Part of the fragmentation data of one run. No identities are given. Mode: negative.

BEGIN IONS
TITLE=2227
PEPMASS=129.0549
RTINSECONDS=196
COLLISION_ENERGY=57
63.6224 79
70.9100 75
80.9784 100
END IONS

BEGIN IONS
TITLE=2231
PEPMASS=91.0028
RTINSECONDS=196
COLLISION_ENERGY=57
53.6517 97
57.3696 92
83.1749 100
END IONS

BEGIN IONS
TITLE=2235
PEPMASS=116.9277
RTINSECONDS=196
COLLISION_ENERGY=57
73.0286 8
99.9249 69
116.9277 100
END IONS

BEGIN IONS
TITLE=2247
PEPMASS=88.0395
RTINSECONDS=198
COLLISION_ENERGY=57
54.0944 44
76.3543 42
88.0394 100
END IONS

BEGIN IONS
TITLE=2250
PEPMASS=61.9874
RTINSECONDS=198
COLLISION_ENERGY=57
53.4743 3
57.0828 2
61.9874 100
END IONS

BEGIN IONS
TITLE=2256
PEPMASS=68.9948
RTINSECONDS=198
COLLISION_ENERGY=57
59.5152 6
68.9948 100
END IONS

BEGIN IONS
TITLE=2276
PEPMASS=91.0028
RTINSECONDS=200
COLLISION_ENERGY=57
56.0209 100
56.6002 85
58.9726 84
END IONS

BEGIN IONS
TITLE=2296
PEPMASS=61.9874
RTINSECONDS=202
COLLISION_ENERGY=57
52.9030 2
53.8149 2
61.9874 100
END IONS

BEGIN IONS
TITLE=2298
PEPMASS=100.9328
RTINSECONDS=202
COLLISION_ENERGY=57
57.9546 100
58.3698 90
63.9607 93
80.1652 95
END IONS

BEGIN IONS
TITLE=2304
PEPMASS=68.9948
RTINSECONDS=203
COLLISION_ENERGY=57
60.0016 4
68.9948 100
END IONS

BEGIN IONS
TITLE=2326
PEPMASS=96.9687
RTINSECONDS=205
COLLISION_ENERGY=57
78.9581 100
96.9686 12
END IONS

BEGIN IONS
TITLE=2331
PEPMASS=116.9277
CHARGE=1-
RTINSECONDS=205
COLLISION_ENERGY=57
73.0284 4
99.9249 73
116.9276 100
END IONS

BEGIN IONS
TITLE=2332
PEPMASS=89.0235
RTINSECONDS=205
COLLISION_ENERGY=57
70.8767 32
89.0235 100
END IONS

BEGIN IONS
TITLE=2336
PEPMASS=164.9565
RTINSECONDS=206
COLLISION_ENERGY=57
78.9581 100
96.9687 91
136.9309 18
END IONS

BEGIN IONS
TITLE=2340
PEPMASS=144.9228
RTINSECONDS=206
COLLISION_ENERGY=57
74.2120 43
74.6103 51
90.7816 44
115.9200 100
130.3527 47
END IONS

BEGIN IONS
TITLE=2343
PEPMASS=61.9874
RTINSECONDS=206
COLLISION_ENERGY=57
50.7091 2
61.9874 100
END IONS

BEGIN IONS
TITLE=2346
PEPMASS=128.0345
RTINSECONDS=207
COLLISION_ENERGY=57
73.1735 11
111.0698 11
128.0346 100
END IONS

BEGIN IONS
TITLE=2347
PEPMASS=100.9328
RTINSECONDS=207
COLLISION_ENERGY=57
69.0734 71
70.9323 100
83.9392 79
END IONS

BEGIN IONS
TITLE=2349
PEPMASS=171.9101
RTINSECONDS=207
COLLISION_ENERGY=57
70.0237 6
99.9249 100
115.9196 13
171.9097 18
END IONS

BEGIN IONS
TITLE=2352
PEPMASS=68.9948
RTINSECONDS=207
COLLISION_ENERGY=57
68.9948 100
END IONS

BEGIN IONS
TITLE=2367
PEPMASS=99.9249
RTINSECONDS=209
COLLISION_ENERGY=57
65.0679 13
68.7925 11
92.0834 11
99.9250 100
END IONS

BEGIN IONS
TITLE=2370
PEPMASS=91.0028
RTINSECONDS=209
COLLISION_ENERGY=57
69.2742 92
78.1316 100
END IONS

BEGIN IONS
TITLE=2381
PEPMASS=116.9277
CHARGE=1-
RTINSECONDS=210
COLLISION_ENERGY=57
99.9249 70
116.9277 100
END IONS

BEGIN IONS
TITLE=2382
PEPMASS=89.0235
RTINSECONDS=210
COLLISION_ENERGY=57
69.8848 38
70.2262 29
76.4480 36
80.2078 34
89.0233 100
END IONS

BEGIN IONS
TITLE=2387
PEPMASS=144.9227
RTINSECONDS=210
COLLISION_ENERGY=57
55.4856 22
67.1598 26
76.7324 24
86.7476 24
104.9415 23
115.9194 100
END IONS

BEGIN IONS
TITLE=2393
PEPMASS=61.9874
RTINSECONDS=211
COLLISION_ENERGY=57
61.9874 100
END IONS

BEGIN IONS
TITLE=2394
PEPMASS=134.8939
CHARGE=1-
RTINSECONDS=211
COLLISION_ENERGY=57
62.5728 8
65.6811 8
75.5986 8
99.9249 23
107.7922 8
134.8940 100
END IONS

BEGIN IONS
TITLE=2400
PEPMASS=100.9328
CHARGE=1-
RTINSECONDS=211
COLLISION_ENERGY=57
51.5846 34
85.6991 32
100.9325 100
END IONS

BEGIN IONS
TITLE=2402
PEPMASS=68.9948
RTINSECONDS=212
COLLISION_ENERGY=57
62.3244 5
68.9948 100
END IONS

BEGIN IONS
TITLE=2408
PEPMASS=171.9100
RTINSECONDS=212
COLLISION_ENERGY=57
58.1943 5
99.9249 100
104.3579 4
105.4202 5
115.9195 9
159.2110 4
171.9100 20
END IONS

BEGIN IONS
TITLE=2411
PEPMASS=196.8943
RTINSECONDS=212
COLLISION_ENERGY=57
78.9582 100
116.9276 6
135.0881 8
152.9040 40
196.8943 64
END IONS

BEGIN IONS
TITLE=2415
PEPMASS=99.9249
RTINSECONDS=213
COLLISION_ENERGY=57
57.7311 6
74.2370 8
79.5123 8
99.9250 100
END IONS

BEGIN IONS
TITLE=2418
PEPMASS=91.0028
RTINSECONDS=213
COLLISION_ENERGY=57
62.7202 100
82.1879 83
END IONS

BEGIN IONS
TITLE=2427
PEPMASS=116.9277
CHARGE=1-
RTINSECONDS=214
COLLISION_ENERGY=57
99.9249 81
116.9277 100
END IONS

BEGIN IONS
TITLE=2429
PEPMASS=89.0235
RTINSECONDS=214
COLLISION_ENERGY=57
57.3265 40
62.1533 28
68.6397 29
69.8560 34
71.7413 33
73.2648 27
89.0234 100
END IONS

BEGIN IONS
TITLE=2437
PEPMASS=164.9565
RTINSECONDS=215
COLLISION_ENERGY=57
77.0840 11
78.9582 100
84.0083 9
96.9688 95
148.0482 16
161.9112 9
END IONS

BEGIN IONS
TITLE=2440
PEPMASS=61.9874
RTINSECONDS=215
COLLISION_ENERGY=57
61.9874 100
END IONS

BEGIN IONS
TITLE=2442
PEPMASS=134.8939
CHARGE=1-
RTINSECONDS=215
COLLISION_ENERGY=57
54.7098 6
55.0442 7
58.4735 7
74.6920 6
99.9249 21
102.4783 7
134.8940 100
END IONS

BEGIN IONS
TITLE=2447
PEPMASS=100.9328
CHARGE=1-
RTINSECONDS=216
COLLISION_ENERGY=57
70.0937 32
76.1058 32
85.9145 33
100.9329 100
END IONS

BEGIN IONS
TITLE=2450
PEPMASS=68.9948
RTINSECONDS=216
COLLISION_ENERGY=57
68.9948 100
END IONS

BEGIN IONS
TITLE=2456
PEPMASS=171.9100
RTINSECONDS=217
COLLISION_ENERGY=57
99.9249 100
104.9379 5
115.9196 11
171.9095 18
END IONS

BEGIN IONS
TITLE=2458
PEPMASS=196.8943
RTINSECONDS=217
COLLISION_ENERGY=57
78.9582 100
116.9277 11
152.9038 49
196.8942 79
END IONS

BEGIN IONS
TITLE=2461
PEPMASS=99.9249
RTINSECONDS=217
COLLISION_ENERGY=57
58.2031 7
66.8687 7
99.9249 100
END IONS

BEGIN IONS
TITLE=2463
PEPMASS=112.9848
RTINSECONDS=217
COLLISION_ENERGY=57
68.9948 100
END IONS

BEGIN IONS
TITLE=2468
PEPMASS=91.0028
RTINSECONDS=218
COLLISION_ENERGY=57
51.6539 92
68.6841 100
69.4189 92
END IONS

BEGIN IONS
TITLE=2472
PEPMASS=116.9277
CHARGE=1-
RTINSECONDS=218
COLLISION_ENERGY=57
99.9249 76
116.9277 100
END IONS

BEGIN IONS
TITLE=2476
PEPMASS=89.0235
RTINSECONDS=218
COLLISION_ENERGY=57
51.0486 28
54.0180 31
56.0640 25
77.9315 24
78.0224 30
81.0877 28
81.8799 27
86.0039 29
86.9350 28
89.0234 100
END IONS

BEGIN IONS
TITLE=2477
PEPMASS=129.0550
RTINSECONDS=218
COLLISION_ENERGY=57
85.4908 100
96.0193 97
107.3107 91
118.4562 100
END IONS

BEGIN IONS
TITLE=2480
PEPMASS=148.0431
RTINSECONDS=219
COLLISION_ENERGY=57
57.3289 100
57.6225 83
67.1108 98
83.8785 89
89.4804 89
END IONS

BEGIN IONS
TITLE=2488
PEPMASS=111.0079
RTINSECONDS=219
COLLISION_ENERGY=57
71.0016 98
87.6619 84
91.4572 100
106.0441 96
END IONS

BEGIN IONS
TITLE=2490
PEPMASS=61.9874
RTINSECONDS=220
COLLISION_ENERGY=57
61.9874 100
END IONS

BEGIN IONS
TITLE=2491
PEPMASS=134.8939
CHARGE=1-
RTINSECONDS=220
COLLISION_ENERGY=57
99.9249 15
116.8828 12
134.8940 100
END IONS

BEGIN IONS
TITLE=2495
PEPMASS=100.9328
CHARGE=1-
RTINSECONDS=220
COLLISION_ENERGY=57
61.0297 29
68.0469 35
100.9325 100
END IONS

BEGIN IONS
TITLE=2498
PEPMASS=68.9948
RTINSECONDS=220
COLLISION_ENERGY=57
68.0697 6
68.9948 100
END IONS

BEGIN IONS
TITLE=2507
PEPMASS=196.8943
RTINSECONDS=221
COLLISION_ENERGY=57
62.7448 8
78.9581 100
106.1564 9
152.9041 35
196.8943 90
END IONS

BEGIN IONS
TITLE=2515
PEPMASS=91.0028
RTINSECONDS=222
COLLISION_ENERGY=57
52.4176 81
56.6693 100
60.3550 85
86.6281 95
END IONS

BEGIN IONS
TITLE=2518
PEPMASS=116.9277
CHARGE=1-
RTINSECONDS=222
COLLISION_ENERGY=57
99.9249 78
116.9277 100
END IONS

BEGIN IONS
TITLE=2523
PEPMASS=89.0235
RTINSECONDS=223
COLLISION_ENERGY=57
52.2753 34
58.1035 38
61.4754 39
74.2084 37
74.7033 36
89.0236 100
END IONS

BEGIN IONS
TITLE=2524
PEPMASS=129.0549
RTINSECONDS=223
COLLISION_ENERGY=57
65.1039 91
65.9245 83
68.2120 88
120.2219 100
124.3655 93
END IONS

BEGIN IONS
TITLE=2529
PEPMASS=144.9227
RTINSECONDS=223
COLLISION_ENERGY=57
57.0939 19
101.3693 20
115.9199 100
118.9417 23
END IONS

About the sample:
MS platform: Thermo Q Exactive HF hybrid Orbitrap
Study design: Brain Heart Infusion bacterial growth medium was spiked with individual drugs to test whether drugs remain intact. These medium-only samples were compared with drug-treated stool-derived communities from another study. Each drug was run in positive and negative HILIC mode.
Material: bacterial growth medium
Treatment: Clonidinehydrochloride
Dose: 20 µM
Medium: Brain Heart Infusion
Run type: medium control
Project: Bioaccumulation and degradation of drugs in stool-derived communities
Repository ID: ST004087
